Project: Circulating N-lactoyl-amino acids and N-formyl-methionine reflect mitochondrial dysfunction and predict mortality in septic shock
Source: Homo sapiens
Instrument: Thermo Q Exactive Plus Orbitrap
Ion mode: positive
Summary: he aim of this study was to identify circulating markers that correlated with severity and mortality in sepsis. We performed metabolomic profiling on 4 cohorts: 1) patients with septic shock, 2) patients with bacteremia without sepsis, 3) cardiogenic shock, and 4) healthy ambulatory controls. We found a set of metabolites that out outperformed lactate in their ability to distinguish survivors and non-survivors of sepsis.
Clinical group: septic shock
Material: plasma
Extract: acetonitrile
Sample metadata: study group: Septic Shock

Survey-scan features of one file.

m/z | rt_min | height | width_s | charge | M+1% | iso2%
372.829 | 5.47 | 5.4e6 | 7 | 1 | 7 | 38
470.806 | 5.47 | 2.7e6 | 6 | 1 | 7 | 40
192.907 | 5.47 | 2.4e6 | 10 | - | - | -
336.890 | 5.47 | 2.1e6 | 8 | 1 | 7 | -
119.925 | 5.47 | 2.0e6 | 13 | - | - | -
316.920 | 5.47 | 1.8e6 | 7 | - | - | -
274.852 | 5.47 | 1.6e6 | 9 | - | - | -
90.055 | 5.49 | 4.4e6 | 3 | - | - | -
557.874 | 5.51 | 1.6e6 | 6 | 1 | 11 | 44
165.967 | 5.53 | 6.0e7 | 5 | 1 | 3 | 15
168.977 | 5.53 | 2.8e7 | 6 | - | - | -
361.920 | 5.53 | 9.1e6 | 7 | 1 | 10 | 28
263.944 | 5.53 | 9.0e6 | 6 | 1 | 6 | 22
266.954 | 5.53 | 4.4e6 | 6 | - | - | -
364.931 | 5.53 | 4.2e6 | 7 | 1 | 6 | 27
170.975 | 5.53 | 4.1e6 | 6 | - | - | -
292.970 | 5.53 | 3.3e6 | 5 | - | - | -
295.980 | 5.53 | 3.1e6 | 5 | - | - | -
132.066 | 5.53 | 2.9e6 | 6 | - | - | -
390.947 | 5.53 | 2.5e6 | 5 | - | - | -
393.957 | 5.53 | 2.4e6 | 5 | - | - | -
459.897 | 5.53 | 2.0e6 | 7 | 1 | 11 | 39
319.910 | 5.53 | 1.6e6 | 6 | - | - | -
90.055 | 5.55 | 2.0e7 | 6 | 1 | 4 | -
325.052 | 5.55 | 1.5e7 | 5 | 1 | 10 | 9
363.008 | 5.55 | 1.3e7 | 5 | 1 | 10 | 13
93.065 | 5.55 | 1.1e7 | 6 | - | - | -
400.964 | 5.55 | 7.4e6 | 5 | 1 | 11 | 18
96.928 | 5.55 | 3.8e6 | 16 | - | - | -
438.919 | 5.55 | 3.6e6 | 5 | 1 | 13 | 25
133.080 | 5.55 | 3.2e6 | 3 | 1 | 10 | -
135.096 | 5.55 | 3.2e6 | 3 | 1 | 3 | -
334.992 | 5.55 | 2.9e6 | 6 | - | - | -
246.004 | 5.55 | 1.8e6 | 6 | - | - | -
132.077 | 5.57 | 7.4e7 | 6 | 1 | 4 | -
170.033 | 5.57 | 7.2e7 | 6 | 1 | 4 | 7
207.988 | 5.57 | 3.6e7 | 5 | 1 | 4 | 14
152.022 | 5.57 | 5.3e6 | 5 | - | - | -
305.965 | 5.57 | 4.7e6 | 5 | 1 | 6 | 19
173.051 | 5.57 | 3.2e6 | 5 | - | - | -
377.014 | 5.57 | 2.1e6 | 5 | - | - | -
241.095 | 5.59 | 1.6e6 | 6 | - | - | -
182.058 | 5.61 | 1.6e6 | 6 | - | - | -
209.125 | 5.63 | 5.5e7 | 6 | 1 | 6 | 7
114.032 | 5.63 | 5.0e7 | 6 | 1 | 3 | 8
76.076 | 5.63 | 3.3e7 | 3 | - | - | -
140.995 | 5.63 | 5.7e6 | 6 | 1 | 4 | 8
189.100 | 5.63 | 2.1e6 | 6 | - | - | -
200.068 | 5.65 | 6.6e7 | 7 | 1 | 7 | 7
370.230 | 5.65 | 2.2e6 | 5 | - | - | -
151.144 | 5.67 | 5.2e7 | 6 | 1 | 7 | -
76.076 | 5.67 | 4.0e7 | 5 | 1 | 3 | -
195.977 | 5.67 | 5.8e6 | 6 | - | - | -
102.055 | 5.67 | 4.2e6 | 5 | - | - | -
162.112 | 5.69 | 3.2e8 | 5 | 1 | 8 | 1
171.169 | 5.69 | 1.8e8 | 6 | 1 | 7 | 1
120.066 | 5.69 | 2.1e7 | 6 | 1 | 4 | -
74.060 | 5.69 | 2.8e6 | 4 | - | - | -
170.092 | 5.69 | 1.9e6 | 12 | 1 | 18 | -
170.163 | 5.69 | 1.8e6 | 5 | - | - | -
317.056 | 5.69 | 1.7e6 | 5 | - | - | -
177.160 | 5.71 | 2.0e7 | 5 | - | - | -
129.066 | 5.71 | 1.4e7 | 5 | - | - | -
160.901 | 5.71 | 5.4e6 | 3 | - | - | -
84.081 | 5.71 | 4.0e6 | 5 | - | - | -
102.091 | 5.72 | 3.3e7 | 6 | 1 | 6 | -
184.094 | 5.72 | 2.0e7 | 6 | 1 | 8 | -
144.927 | 5.72 | 1.6e7 | 3 | - | - | -
153.158 | 5.72 | 1.5e7 | 5 | 1 | 7 | -
193.151 | 5.72 | 1.1e7 | 7 | 1 | 6 | -
98.058 | 5.72 | 8.9e6 | 5 | - | - | -
120.966 | 5.72 | 8.0e6 | 5 | - | - | -
203.175 | 5.72 | 4.5e6 | 5 | - | - | -
242.962 | 5.72 | 3.8e6 | 5 | - | - | -
78.956 | 5.72 | 2.4e6 | 3 | - | - | -
300.946 | 5.72 | 2.3e6 | 3 | - | - | -
218.943 | 5.72 | 2.0e6 | 3 | - | - | -
125.021 | 5.72 | 1.7e6 | 5 | - | - | -
284.972 | 5.74 | 1.7e7 | 7 | - | - | -
124.073 | 5.74 | 1.3e7 | 7 | - | - | -
202.969 | 5.74 | 9.2e6 | 6 | - | - | -
122.010 | 5.74 | 7.8e6 | 5 | - | - | -
164.029 | 5.74 | 6.0e6 | 5 | - | - | -
366.975 | 5.74 | 4.9e6 | 8 | 1 | 10 | -
140.047 | 5.74 | 4.4e6 | 7 | 1 | 5 | 5
191.114 | 5.74 | 3.5e6 | 6 | - | - | -
266.097 | 5.74 | 2.7e6 | 7 | 1 | 13 | -
173.030 | 5.74 | 2.7e6 | 5 | - | - | -
175.140 | 5.74 | 2.5e6 | 7 | - | - | -
120.003 | 5.76 | 1.7e7 | 6 | 1 | 3 | -
448.978 | 5.76 | 3.1e6 | 9 | 1 | 12 | 9
134.019 | 5.76 | 2.1e6 | 8 | - | - | -
241.999 | 5.76 | 1.9e6 | 6 | - | - | -
307.970 | 5.76 | 1.9e6 | 6 | - | - | -
202.006 | 5.76 | 1.8e6 | 6 | - | - | -
284.009 | 5.78 | 1.0e7 | 6 | 1 | 6 | -
286.016 | 5.78 | 4.6e6 | 6 | - | - | -
448.015 | 5.78 | 3.0e6 | 6 | - | - | -
530.018 | 5.78 | 2.5e6 | 5 | 1 | 17 | -
366.012 | 5.78 | 2.2e6 | 7 | - | - | -
530.981 | 5.78 | 2.0e6 | 8 | 1 | 10 | 16
104.988 | 5.78 | 1.8e6 | 10 | - | - | -
450.022 | 5.78 | 1.6e6 | 5 | - | - | -
843.019 | 5.80 | 5.7e6 | 10 | 1 | 27 | 7
254.983 | 5.80 | 3.2e6 | 32 | 1 | 10 | -
925.022 | 5.80 | 2.9e6 | 9 | 1 | 26 | -
608.991 | 5.80 | 2.6e6 | 10 | 2 | 39 | -
649.992 | 5.80 | 2.5e6 | 8 | 1 | 14 | -
353.006 | 5.80 | 2.1e6 | 32 | - | - | -
517.012 | 5.80 | 1.9e6 | 17 | 1 | 11 | -
241.029 | 5.82 | 1.3e7 | 7 | 1 | 8 | -
323.032 | 5.82 | 6.8e6 | 7 | 1 | 10 | -
405.035 | 5.82 | 4.5e6 | 7 | 1 | 10 | -
680.017 | 5.82 | 3.1e6 | 9 | 1 | 24 | -
104.989 | 5.82 | 2.0e6 | 8 | - | - | -
487.038 | 5.82 | 1.8e6 | 6 | - | - | -
146.019 | 5.84 | 1.3e7 | 34 | - | - | -
761.016 | 5.84 | 8.9e6 | 13 | 1 | 18 | 6
690.994 | 5.84 | 2.1e6 | 8 | 1 | 18 | -
105.996 | 5.86 | 7.3e6 | 7 | - | - | -
229.155 | 5.88 | 3.1e6 | 7 | 1 | 10 | -
251.137 | 5.88 | 1.8e6 | 7 | - | - | -
186.987 | 5.88 | 1.7e6 | 18 | - | - | -
191.040 | 5.90 | 9.3e7 | 6 | 1 | 5 | 1
169.058 | 5.90 | 5.7e7 | 6 | 1 | 5 | 1
147.076 | 5.90 | 3.7e7 | 6 | 1 | 5 | -
130.050 | 5.90 | 2.8e7 | 6 | 1 | 5 | -
355.046 | 5.90 | 2.4e7 | 6 | 1 | 8 | 2
273.043 | 5.90 | 2.3e7 | 7 | 1 | 7 | -
437.049 | 5.90 | 1.3e7 | 6 | 1 | 10 | -
519.052 | 5.90 | 1.0e7 | 6 | 1 | 17 | 3
601.055 | 5.90 | 8.6e6 | 6 | 1 | 17 | 3
151.048 | 5.90 | 6.9e6 | 6 | 1 | 7 | -
295.025 | 5.90 | 6.2e6 | 6 | - | - | -
152.032 | 5.90 | 4.7e6 | 6 | - | - | -
379.007 | 5.90 | 4.7e6 | 7 | 1 | 8 | -
683.058 | 5.90 | 4.5e6 | 6 | 1 | 17 | -
213.022 | 5.90 | 4.5e6 | 7 | - | - | -
84.044 | 5.90 | 4.4e6 | 7 | - | - | -
441.094 | 5.90 | 4.1e6 | 6 | - | - | -
461.010 | 5.90 | 2.9e6 | 7 | 1 | 14 | -
765.061 | 5.90 | 2.8e6 | 6 | 1 | 16 | -
523.097 | 5.90 | 2.7e6 | 6 | - | - | -
625.016 | 5.90 | 2.7e6 | 6 | 1 | 13 | -
359.091 | 5.90 | 2.6e6 | 6 | - | - | -
605.100 | 5.90 | 2.5e6 | 6 | - | - | -
543.013 | 5.90 | 1.9e6 | 7 | - | - | -
707.019 | 5.90 | 1.9e6 | 6 | 1 | 20 | -
687.103 | 5.90 | 1.9e6 | 6 | 1 | 22 | -
144.985 | 5.92 | 3.1e6 | 14 | - | - | -
178.059 | 5.95 | 7.2e6 | 8 | 1 | 7 | -
200.040 | 5.95 | 7.0e6 | 8 | 1 | 7 | -
156.077 | 5.95 | 6.5e6 | 8 | 1 | 8 | -
282.043 | 5.95 | 1.9e6 | 8 | - | - | -
364.046 | 5.95 | 1.6e6 | 8 | - | - | -
305.023 | 5.97 | 7.7e6 | 7 | 1 | 8 | 10
327.005 | 5.97 | 6.5e6 | 7 | 1 | 9 | 9
283.041 | 5.97 | 6.2e6 | 7 | 1 | 9 | 8
153.024 | 5.97 | 5.4e6 | 7 | - | - | -
348.987 | 5.97 | 5.3e6 | 7 | 1 | 9 | 15
150.014 | 5.97 | 2.8e6 | 7 | - | - | -
430.990 | 5.97 | 2.2e6 | 7 | 1 | 13 | -
317.030 | 5.97 | 2.0e6 | 6 | - | - | -
104.107 | 5.99 | 4.8e6 | 3 | 1 | 7 | -
155.043 | 5.99 | 2.8e6 | 7 | - | - | -
133.061 | 5.99 | 2.2e6 | 7 | - | - | -
177.025 | 6.01 | 7.2e6 | 7 | 1 | 4 | -
280.092 | 6.01 | 2.7e6 | 6 | - | - | -
104.996 | 6.01 | 2.7e6 | 20 | - | - | -
341.031 | 6.01 | 2.1e6 | 7 | - | - | -
259.028 | 6.01 | 2.0e6 | 7 | - | - | -
146.117 | 6.03 | 1.1e7 | 7 | 1 | 8 | -
168.099 | 6.03 | 4.0e6 | 6 | - | - | -
250.102 | 6.03 | 2.5e6 | 7 | 1 | 8 | -
239.014 | 6.05 | 1.8e6 | 7 | - | - | -
214.006 | 6.09 | 2.5e6 | 6 | - | - | -
148.060 | 6.09 | 1.9e6 | 6 | - | - | -
192.024 | 6.11 | 2.5e6 | 6 | - | - | -
198.085 | 6.11 | 2.5e6 | 5 | - | - | -
220.067 | 6.11 | 2.1e6 | 6 | - | - | -
160.133 | 6.13 | 8.5e6 | 6 | 1 | 9 | -
250.949 | 6.15 | 1.1e7 | 22 | - | - | -
210.956 | 6.15 | 2.7e6 | 23 | - | - | -
104.988 | 6.15 | 1.9e6 | 12 | - | - | -
603.931 | 6.15 | 1.6e6 | 17 | - | - | -
128.953 | 6.17 | 1.2e8 | 35 | - | - | -
332.952 | 6.17 | 6.0e6 | 21 | - | - | -
104.992 | 6.20 | 3.3e8 | 34 | - | - | -
186.995 | 6.20 | 2.0e8 | 34 | 1 | 4 | 1
414.955 | 6.20 | 3.0e6 | 20 | 1 | 12 | -
268.998 | 6.22 | 4.2e8 | 32 | 1 | 6 | 1
351.001 | 6.22 | 1.1e8 | 32 | 1 | 9 | -
433.004 | 6.22 | 8.7e7 | 10 | 1 | 11 | 3
292.959 | 6.22 | 5.6e7 | 32 | 1 | 5 | -
515.007 | 6.22 | 5.4e7 | 9 | 1 | 13 | -
226.988 | 6.22 | 5.3e7 | 33 | 1 | 5 | 1
374.962 | 6.22 | 2.8e7 | 23 | 1 | 8 | 2
597.010 | 6.22 | 2.7e7 | 9 | 1 | 15 | 4
538.968 | 6.22 | 2.5e7 | 9 | 1 | 11 | 2
456.965 | 6.22 | 2.3e7 | 10 | 1 | 10 | 3
620.971 | 6.22 | 1.7e7 | 9 | 1 | 12 | 3
679.013 | 6.22 | 1.7e7 | 9 | 1 | 17 | 4
702.974 | 6.22 | 1.3e7 | 9 | 1 | 16 | 4
761.016 | 6.22 | 9.3e6 | 8 | 1 | 20 | 6
784.977 | 6.22 | 9.2e6 | 9 | 1 | 18 | -
567.989 | 6.22 | 6.3e6 | 8 | 1 | 12 | -
526.988 | 6.22 | 6.1e6 | 9 | - | - | -
843.019 | 6.22 | 5.8e6 | 8 | 1 | 29 | 6
644.932 | 6.22 | 4.7e6 | 16 | 1 | 14 | -
144.985 | 6.22 | 4.7e6 | 21 | - | - | -
866.980 | 6.22 | 4.6e6 | 8 | 1 | 25 | -
562.930 | 6.22 | 4.5e6 | 17 | 1 | 11 | -
480.927 | 6.22 | 4.2e6 | 18 | 1 | 8 | -
579.970 | 6.22 | 4.1e6 | 9 | 1 | 10 | -
608.991 | 6.22 | 3.7e6 | 8 | 1 | 15 | -
726.935 | 6.22 | 3.6e6 | 17 | 1 | 19 | -
398.924 | 6.22 | 3.4e6 | 20 | 1 | 8 | -
661.973 | 6.22 | 3.4e6 | 9 | 1 | 13 | -
496.958 | 6.22 | 3.3e6 | 18 | - | - | -
808.938 | 6.22 | 3.2e6 | 10 | 1 | 16 | -
509.948 | 6.22 | 3.1e6 | 10 | 1 | 10 | -
591.950 | 6.22 | 3.1e6 | 9 | 1 | 8 | -
649.992 | 6.22 | 3.0e6 | 8 | 1 | 14 | -
550.949 | 6.22 | 2.8e6 | 15 | 1 | 9 | -
925.022 | 6.22 | 2.5e6 | 8 | 1 | 24 | 9
948.984 | 6.22 | 2.4e6 | 8 | 1 | 21 | -
673.954 | 6.22 | 2.3e6 | 9 | 1 | 12 | -
516.986 | 6.22 | 2.2e6 | 10 | 1 | 11 | -
690.994 | 6.22 | 2.2e6 | 7 | 1 | 16 | -
632.952 | 6.22 | 2.1e6 | 10 | 2 | 40 | -
714.955 | 6.22 | 2.1e6 | 9 | 1 | 15 | -
743.975 | 6.22 | 2.0e6 | 8 | 1 | 15 | -
578.961 | 6.22 | 1.9e6 | 21 | - | - | -
890.942 | 6.22 | 1.9e6 | 10 | 1 | 24 | -
390.994 | 6.22 | 1.8e6 | 18 | 1 | 11 | -
755.956 | 6.22 | 1.8e6 | 9 | 1 | 17 | -
458.945 | 6.22 | 1.8e6 | 20 | 1 | 12 | -
568.491 | 6.22 | 1.8e6 | 7 | 2 | 41 | -
622.950 | 6.22 | 1.7e6 | 10 | 1 | 11 | -
376.942 | 6.22 | 1.7e6 | 20 | - | - | -
731.995 | 6.22 | 1.6e6 | 8 | 2 | 47 | -
106.996 | 6.22 | 1.6e6 | 34 | - | - | -
497.967 | 6.24 | 3.9e6 | 10 | 1 | 7 | -
472.997 | 6.24 | 1.9e6 | 11 | 1 | 12 | -
316.921 | 6.26 | 3.8e6 | 21 | - | - | -
234.918 | 6.28 | 3.2e6 | 6 | - | - | -
203.053 | 6.30 | 9.6e6 | 6 | 1 | 7 | -
286.101 | 6.30 | 2.6e6 | 3 | - | - | -
168.946 | 6.30 | 2.2e6 | 6 | - | - | -
104.992 | 6.32 | 6.9e7 | 6 | - | - | -
359.031 | 6.32 | 1.3e7 | 6 | 1 | 20 | 14
381.013 | 6.32 | 6.2e6 | 5 | 1 | 20 | 12
178.059 | 6.32 | 5.5e6 | 10 | - | - | -
264.119 | 6.32 | 5.2e6 | 5 | 1 | 9 | -
421.005 | 6.32 | 1.7e6 | 5 | 1 | 22 | 12
315.067 | 6.34 | 4.1e7 | 6 | 1 | 21 | 13
337.049 | 6.34 | 2.5e7 | 6 | 1 | 20 | 13
365.105 | 6.34 | 9.2e6 | 6 | 1 | 14 | 3
169.058 | 6.34 | 3.8e6 | 6 | 1 | 6 | -
377.145 | 6.38 | 2.5e6 | 12 | - | - | -
156.077 | 6.40 | 1.7e7 | 13 | 1 | 7 | -
170.092 | 6.40 | 3.3e6 | 16 | 1 | 7 | -
110.071 | 6.40 | 2.8e6 | 13 | - | - | -
276.119 | 6.52 | 1.2e7 | 6 | 1 | 11 | 1
132.077 | 6.52 | 4.9e6 | 18 | 1 | 5 | -
164.920 | 6.52 | 1.7e6 | 6 | - | - | -
162.112 | 6.52 | 1.7e6 | 23 | - | - | -
293.098 | 6.54 | 7.4e7 | 6 | 1 | 11 | -
235.092 | 6.54 | 1.3e7 | 6 | 1 | 9 | -
147.076 | 6.54 | 1.1e7 | 10 | 1 | 6 | 1
130.050 | 6.54 | 8.6e6 | 10 | 1 | 5 | 1
142.939 | 6.54 | 3.9e6 | 6 | - | - | -
262.888 | 6.54 | 2.3e6 | 6 | - | - | -
116.071 | 6.54 | 2.2e6 | 18 | 1 | 6 | -
84.044 | 6.54 | 2.1e6 | 21 | 1 | 5 | -
249.108 | 6.54 | 1.7e6 | 6 | 1 | 9 | -
229.118 | 6.58 | 6.4e6 | 7 | 1 | 11 | 1
227.114 | 6.60 | 2.3e6 | 5 | 1 | 9 | -
156.077 | 6.62 | 1.4e7 | 6 | 1 | 7 | -
110.071 | 6.62 | 2.5e6 | 5 | 1 | 5 | -
337.061 | 6.64 | 1.8e6 | 4 | - | - | -
315.080 | 6.66 | 2.3e8 | 14 | 1 | 11 | 2
189.087 | 6.66 | 1.7e7 | 7 | 1 | 7 | -
331.053 | 6.66 | 6.5e6 | 4 | 1 | 12 | -
187.071 | 6.66 | 4.3e6 | 7 | 1 | 9 | -
131.081 | 6.66 | 3.2e6 | 5 | - | - | -
129.066 | 6.66 | 1.8e6 | 7 | - | - | -
235.092 | 6.68 | 1.9e7 | 9 | 1 | 9 | 1
293.098 | 6.70 | 9.4e8 | 8 | 1 | 11 | 2
160.060 | 6.70 | 1.8e7 | 7 | 1 | 7 | 1
623.135 | 6.70 | 1.6e7 | 6 | 1 | 23 | 6
132.065 | 6.70 | 7.3e6 | 7 | 1 | 4 | -
247.092 | 6.70 | 4.5e6 | 8 | 1 | 9 | -
102.055 | 6.70 | 2.8e6 | 7 | 1 | 4 | -
331.045 | 6.72 | 1.6e8 | 7 | 1 | 11 | 2
661.082 | 6.72 | 1.3e7 | 6 | 1 | 21 | 7
372.071 | 6.72 | 1.1e7 | 7 | 1 | 12 | -
496.063 | 6.72 | 3.4e6 | 6 | - | - | -
335.037 | 6.72 | 3.3e6 | 7 | 1 | 14 | -
391.065 | 6.72 | 2.3e6 | 7 | 1 | 11 | -
353.026 | 6.74 | 4.1e6 | 9 | 1 | 11 | -
192.032 | 6.80 | 2.1e6 | 16 | - | - | -
282.058 | 6.90 | 2.7e6 | 8 | 1 | 9 | 9
132.077 | 6.92 | 2.8e6 | 33 | - | - | -
337.171 | 6.94 | 6.8e6 | 7 | 1 | 12 | 2
147.076 | 6.94 | 4.5e6 | 42 | 1 | 6 | -
130.050 | 6.94 | 3.5e6 | 42 | 1 | 6 | 1
343.192 | 6.94 | 2.2e6 | 7 | 1 | 6 | -
295.150 | 6.96 | 5.1e6 | 7 | 1 | 11 | 2
301.170 | 6.96 | 1.7e6 | 7 | 1 | 5 | -
156.077 | 7.00 | 6.5e6 | 15 | 1 | 7 | 1
309.166 | 7.04 | 5.2e6 | 7 | 1 | 13 | 2
315.186 | 7.04 | 1.8e6 | 7 | 1 | 7 | -
241.031 | 7.08 | 5.3e6 | 16 | 1 | 6 | 9
156.077 | 7.31 | 4.2e6 | 9 | - | - | -
184.073 | 7.31 | 2.7e6 | 14 | 1 | 5 | 1
203.150 | 7.59 | 4.3e7 | 13 | 1 | 9 | -
147.076 | 7.65 | 1.8e6 | 34 | - | - | -
189.135 | 7.96 | 5.5e6 | 13 | 1 | 7 | -
205.155 | 8.04 | 2.6e6 | 12 | 1 | 10 | -
127.098 | 8.06 | 1.5e6 | 7 | 1 | 5 | 14
130.097 | 8.10 | 3.3e6 | 11 | 1 | 5 | -
176.116 | 8.10 | 1.7e6 | 15 | 1 | 7 | -
175.119 | 8.12 | 1.2e8 | 15 | 1 | 7 | -
84.081 | 8.12 | 5.6e6 | 4 | 1 | 8 | -
246.181 | 8.12 | 2.3e6 | 7 | 1 | 11 | -
116.071 | 8.14 | 1.1e7 | 28 | 1 | 0 | -
133.097 | 8.14 | 1.0e7 | 27 | 1 | 5 | -
115.087 | 8.14 | 2.6e6 | 27 | 1 | 6 | -
147.113 | 8.18 | 5.3e7 | 13 | 1 | 0 | -
130.086 | 8.18 | 2.8e7 | 13 | 1 | 7 | -
161.128 | 8.18 | 1.9e7 | 11 | 1 | 8 | 1
84.081 | 8.18 | 9.3e6 | 6 | 1 | 6 | -
148.116 | 8.18 | 3.7e6 | 13 | 1 | 2 | -
169.095 | 8.18 | 3.1e6 | 16 | 1 | 7 | -
191.077 | 8.18 | 2.0e6 | 16 | 1 | 6 | -
189.160 | 8.20 | 3.3e7 | 10 | 1 | 10 | -
102.091 | 8.20 | 3.0e6 | 13 | 1 | 5 | -
128.071 | 8.20 | 1.6e6 | 13 | 1 | 6 | 4
175.144 | 8.58 | 2.8e7 | 11 | 1 | 9 | -
147.076 | 8.85 | 1.7e6 | 118 | - | - | -
346.009 | 9.11 | 1.8e6 | 62 | 1 | 11 | -
315.080 | 9.24 | 7.5e6 | 138 | 1 | 11 | 2
256.300 | 14.73 | 3.9e6 | 10 | 1 | 19 | 2
130.159 | 15.08 | 2.5e6 | 7 | 1 | 9 | -
107.060 | 15.46 | 2.3e6 | 4 | - | - | -
125.090 | 15.48 | 4.6e7 | 5 | - | - | -
98.071 | 15.48 | 4.0e7 | 5 | - | - | -
83.060 | 15.48 | 9.6e6 | 5 | - | - | -
125.084 | 15.48 | 8.0e6 | 6 | - | - | -
85.076 | 15.48 | 5.4e6 | 4 | - | - | -
